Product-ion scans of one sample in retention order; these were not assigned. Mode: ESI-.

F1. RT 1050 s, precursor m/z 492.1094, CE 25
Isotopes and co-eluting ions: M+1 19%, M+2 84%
- 220.8533 (33%)
- 404.7215 (12%)
- 442.2675 (11%)
- 456.1336 (100%)
- 482.3328 (14%)
- 492.1112 (54%)

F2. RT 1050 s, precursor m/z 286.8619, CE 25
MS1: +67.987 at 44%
- 92.9266 (100%)
- 102.9557 (6%)
- 126.0191 (6%)
- 150.8860 (6%)

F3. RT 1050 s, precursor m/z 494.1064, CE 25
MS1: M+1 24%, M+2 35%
- 82.0350 (20%)
- 222.8495 (24%)
- 273.7457 (20%)
- 309.3646 (24%)
- 456.1308 (44%)
- 458.1295 (100%)
- 494.1085 (52%)

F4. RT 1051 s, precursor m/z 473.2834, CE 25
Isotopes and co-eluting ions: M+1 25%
- 93.3455 (4%)
- 97.4802 (7%)
- 260.2732 (5%)
- 473.2833 (100%)

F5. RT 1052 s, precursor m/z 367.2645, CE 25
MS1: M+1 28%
- 94.9230 (28%)
- 94.9283 (8%)
- 102.9549 (11%)
- 102.9951 (7%)
- 145.0862 (7%)
- 187.9420 (9%)
- 231.9313 (18%)
- 367.2633 (100%)

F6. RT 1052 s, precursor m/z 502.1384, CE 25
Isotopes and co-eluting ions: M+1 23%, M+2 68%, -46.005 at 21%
- 92.9259 (19%)
- 219.0143 (17%)
- 220.8530 (36%)
- 456.1318 (100%)

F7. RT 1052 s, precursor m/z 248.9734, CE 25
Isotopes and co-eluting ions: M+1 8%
- 112.9844 (3%)
- 248.9732 (100%)

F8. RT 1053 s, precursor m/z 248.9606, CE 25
- 112.9844 (100%)

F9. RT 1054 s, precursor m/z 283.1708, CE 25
- 80.8747 (11%)
- 107.0489 (16%)
- 149.1121 (9%)
- 163.1122 (21%)
- 283.1677 (100%)

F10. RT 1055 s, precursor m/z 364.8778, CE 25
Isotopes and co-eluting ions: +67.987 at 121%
- 92.9266 (100%)
- 102.9556 (66%)
- 170.9444 (18%)
- 228.9023 (21%)
- 268.2736 (11%)

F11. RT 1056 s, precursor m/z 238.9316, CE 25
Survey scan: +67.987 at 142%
- 102.9555 (100%)
- 112.9842 (8%)
- 195.1381 (10%)

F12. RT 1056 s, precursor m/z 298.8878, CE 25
- 94.9238 (100%)
- 102.9551 (26%)
- 104.9523 (24%)
- 257.1242 (7%)

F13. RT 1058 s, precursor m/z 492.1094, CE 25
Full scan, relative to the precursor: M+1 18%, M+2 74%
- 151.1479 (12%)
- 220.8544 (29%)
- 265.9646 (14%)
- 332.3367 (14%)
- 384.4264 (17%)
- 456.1323 (100%)
- 492.1096 (48%)

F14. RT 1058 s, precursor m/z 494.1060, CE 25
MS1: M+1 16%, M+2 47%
- 204.8384 (19%)
- 220.8520 (29%)
- 225.7961 (21%)
- 302.7531 (18%)
- 346.2633 (19%)
- 383.1712 (23%)
- 456.1313 (56%)
- 458.1308 (100%)
- 483.1376 (20%)
- 494.1079 (79%)

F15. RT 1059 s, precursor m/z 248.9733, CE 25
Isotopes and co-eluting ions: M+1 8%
- 112.9844 (3%)
- 248.9732 (100%)

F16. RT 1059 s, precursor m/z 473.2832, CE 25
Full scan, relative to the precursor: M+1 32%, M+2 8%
- 160.0547 (6%)
- 194.9644 (5%)
- 209.0792 (5%)
- 346.7651 (6%)
- 473.2826 (100%)

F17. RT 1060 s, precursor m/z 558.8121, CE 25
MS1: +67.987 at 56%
- 87.0460 (61%)
- 92.9264 (100%)
- 218.8736 (71%)
- 228.9038 (88%)
- 285.3098 (79%)
- 430.0830 (74%)

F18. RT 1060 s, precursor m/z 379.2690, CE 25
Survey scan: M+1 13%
- 84.5354 (13%)
- 97.4804 (21%)
- 98.0114 (13%)
- 101.7204 (12%)
- 127.2543 (12%)
- 164.4754 (12%)
- 174.9551 (100%)

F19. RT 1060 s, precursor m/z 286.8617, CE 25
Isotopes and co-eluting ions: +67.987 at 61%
- 92.9267 (100%)
- 102.9552 (14%)
- 110.0339 (8%)
- 150.8858 (10%)

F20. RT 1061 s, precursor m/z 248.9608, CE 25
- 112.9844 (100%)

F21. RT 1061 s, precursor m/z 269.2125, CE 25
- 92.9261 (21%)
- 94.9232 (7%)
- 97.9805 (5%)
- 107.0487 (6%)
- 149.0961 (12%)
- 230.2388 (6%)
- 269.2120 (100%)

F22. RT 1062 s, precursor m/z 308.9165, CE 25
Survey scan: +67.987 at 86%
- 104.9526 (100%)
- 112.9840 (14%)
- 162.8399 (6%)
- 172.9410 (7%)
- 220.8528 (17%)

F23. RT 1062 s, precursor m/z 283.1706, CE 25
- 96.9728 (10%)
- 163.1123 (15%)
- 283.1679 (100%)

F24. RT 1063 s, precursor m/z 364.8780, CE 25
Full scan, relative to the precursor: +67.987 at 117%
- 92.9267 (100%)
- 102.9555 (92%)
- 161.2121 (12%)
- 228.9026 (41%)

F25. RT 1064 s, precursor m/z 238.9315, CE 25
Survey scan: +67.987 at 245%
- 102.9556 (100%)
- 112.9843 (8%)
- 195.1387 (10%)

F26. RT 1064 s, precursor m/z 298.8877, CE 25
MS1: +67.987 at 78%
- 75.0686 (6%)
- 94.9237 (100%)
- 102.9551 (23%)
- 104.9523 (25%)
- 241.9475 (8%)

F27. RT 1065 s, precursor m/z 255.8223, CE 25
- 119.9458 (11%)
- 219.8452 (100%)
- 255.8224 (8%)

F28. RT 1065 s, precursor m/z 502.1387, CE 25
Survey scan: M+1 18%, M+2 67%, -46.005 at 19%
- 141.8363 (11%)
- 141.8472 (14%)
- 191.8353 (13%)
- 208.1122 (17%)
- 220.8535 (39%)
- 440.2841 (16%)
- 456.1337 (100%)

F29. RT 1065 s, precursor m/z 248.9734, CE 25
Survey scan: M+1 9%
- 112.9844 (3%)
- 248.9732 (100%)

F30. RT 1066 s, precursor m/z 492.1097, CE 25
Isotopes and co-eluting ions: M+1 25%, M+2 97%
- 96.8770 (11%)
- 220.8525 (38%)
- 383.1037 (22%)
- 456.1333 (100%)
- 492.1110 (49%)

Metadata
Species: Homo sapiens
MS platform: Thermo Q Exactive Orbitrap
Study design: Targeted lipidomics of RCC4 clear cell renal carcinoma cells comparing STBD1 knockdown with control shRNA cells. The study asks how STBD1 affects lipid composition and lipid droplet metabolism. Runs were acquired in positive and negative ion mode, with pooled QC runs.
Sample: genotype: STBD1 knockdown (shSTBD1); medium: DMEM with 10% fetal bovine serum; strain: RCC4; extract: methanol-chloroform lipid extraction; material: renal cancer cells; method: negative ion mode
Study: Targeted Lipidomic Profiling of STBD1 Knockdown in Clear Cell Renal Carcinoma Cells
